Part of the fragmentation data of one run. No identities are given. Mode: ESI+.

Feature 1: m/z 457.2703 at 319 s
157.100 5
168.030 5
173.096 6
210.079 7
216.057 5
373.681 5
380.203 7
453.331 4
454.213 6
455.232 100

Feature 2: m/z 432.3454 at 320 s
195.795 11
206.118 17
211.089 18
228.095 19
318.242 100
318.315 12
319.241 36
320.250 14
336.250 19
356.175 12

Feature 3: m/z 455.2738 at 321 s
107.058 41
133.102 60
141.091 55
210.081 63
229.126 43
334.199 100
338.260 56
361.264 48
413.185 80
419.307 47

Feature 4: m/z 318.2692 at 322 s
70.919 49
107.084 43
107.971 39
176.006 39
185.136 41
196.101 40
228.139 42
240.984 59
242.287 100
282.705 43

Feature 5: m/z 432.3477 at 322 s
165.015 8
206.113 10
267.187 8
295.210 7
313.687 10
318.240 100
319.245 14
320.255 11
352.215 10
388.182 11

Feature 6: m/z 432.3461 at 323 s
127.113 9
156.032 11
228.093 12
318.240 100
319.241 25
320.244 14
374.733 9
412.291 9
429.213 14
432.350 13

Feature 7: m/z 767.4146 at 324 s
206.116 38
207.116 11
318.232 14
336.252 61
337.255 14
452.343 7
455.232 100
456.234 19
457.233 20
458.230 10

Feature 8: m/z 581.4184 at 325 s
141.965 78
257.172 89
271.158 85
318.236 66
324.151 84
333.225 67
367.132 67
394.235 67
420.182 100
471.199 70

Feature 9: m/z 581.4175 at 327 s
96.885 70
103.956 84
135.056 80
155.061 74
195.177 86
250.028 86
272.086 73
469.887 80
471.091 73
579.349 100

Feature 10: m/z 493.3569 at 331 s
147.119 85
181.087 92
188.102 85
336.253 87
341.273 84
352.941 84
355.154 92
415.179 84
433.265 100
486.731 88

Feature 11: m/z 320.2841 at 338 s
162.972 23
180.984 4
192.078 4
207.099 7
240.988 14
242.981 6
248.150 4
301.211 6
303.231 4
318.240 100

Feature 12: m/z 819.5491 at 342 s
146.980 6
203.047 2
221.054 5
321.144 12
356.235 3
365.135 3
421.231 100
422.237 27
423.236 2
487.281 3

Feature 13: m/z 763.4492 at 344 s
109.922 3
221.054 3
321.143 15
322.148 5
365.135 6
367.207 9
368.212 4
421.231 100
422.237 21
423.240 7

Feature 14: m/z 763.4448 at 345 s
203.043 6
221.053 6
271.167 4
301.112 3
321.142 16
322.149 3
365.138 10
421.231 100
422.235 25
423.234 9

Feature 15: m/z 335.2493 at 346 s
207.099 100
208.103 11
245.227 21
247.131 20
258.278 16
263.235 26
264.243 11
280.263 69
281.266 13
333.239 12

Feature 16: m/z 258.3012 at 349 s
151.115 22
179.067 20
179.966 23
197.973 24
211.170 21
213.078 28
215.087 25
249.224 35
256.262 26
256.300 100

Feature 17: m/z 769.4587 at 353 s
320.256 9
341.176 9
365.136 100
366.138 16
367.142 7
367.224 32
368.227 12
427.246 22
428.249 8
573.639 7

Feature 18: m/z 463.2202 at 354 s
277.052 64
279.090 66
299.151 70
317.205 71
324.222 64
348.279 72
349.298 66
355.222 64
365.136 100
461.016 74

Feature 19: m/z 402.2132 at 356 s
161.129 9
210.968 10
233.187 9
263.162 10
320.254 100
322.251 12
327.230 16
327.312 10
343.169 9
383.327 10

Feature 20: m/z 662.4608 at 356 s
138.026 7
243.101 8
320.257 40
321.255 7
362.237 11
365.136 100
366.139 26
413.245 7
429.018 7
549.126 7

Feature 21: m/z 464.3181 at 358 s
206.114 66
260.203 48
303.190 100
304.190 82
308.902 53
443.311 64
444.313 51
461.803 55
462.169 69
462.312 56

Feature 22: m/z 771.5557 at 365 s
173.080 36
179.072 41
303.968 44
323.218 100
366.114 40
419.284 37
464.331 38
468.305 37
517.222 37
566.279 37

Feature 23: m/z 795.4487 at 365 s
323.220 100
327.228 49
348.288 60
349.292 59
350.265 60
441.230 40
482.297 42
494.290 42
580.792 39
793.149 48

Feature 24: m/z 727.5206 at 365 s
332.158 84
361.222 86
397.331 86
401.238 100
404.248 87
457.200 86
578.085 90
580.111 84
685.391 89
712.853 90

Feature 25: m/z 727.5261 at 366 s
257.948 58
268.236 58
283.228 92
284.220 83
335.126 80
367.292 100
378.243 63
389.288 63
401.225 61
420.242 57

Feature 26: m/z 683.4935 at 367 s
179.104 82
227.205 82
298.054 82
399.178 92
436.216 87
487.161 82
590.120 82
597.321 100
634.118 90
681.535 95

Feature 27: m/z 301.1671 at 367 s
155.094 64
161.098 50
169.100 51
179.965 81
212.062 64
245.070 74
261.039 89
285.216 100
286.222 61
289.147 54

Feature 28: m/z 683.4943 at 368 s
177.088 56
335.128 80
350.273 47
368.193 49
369.191 49
371.161 100
388.248 50
447.225 49
643.278 49
680.498 54

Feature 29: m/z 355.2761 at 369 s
145.100 69
151.006 100
156.014 67
157.106 63
179.211 62
191.004 67
283.278 60
335.205 63
350.322 68
353.050 58

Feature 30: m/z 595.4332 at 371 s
137.029 85
171.059 85
172.939 90
281.265 85
319.213 82
331.172 83
419.169 82
499.294 100
574.431 95
591.387 90

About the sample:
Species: Cyanobacteria
Acquired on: maXis
Preparation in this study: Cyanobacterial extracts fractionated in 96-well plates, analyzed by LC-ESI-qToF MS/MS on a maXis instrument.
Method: LC-ESI-qToF MS/MS, maXis
Data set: Cyanobacteria
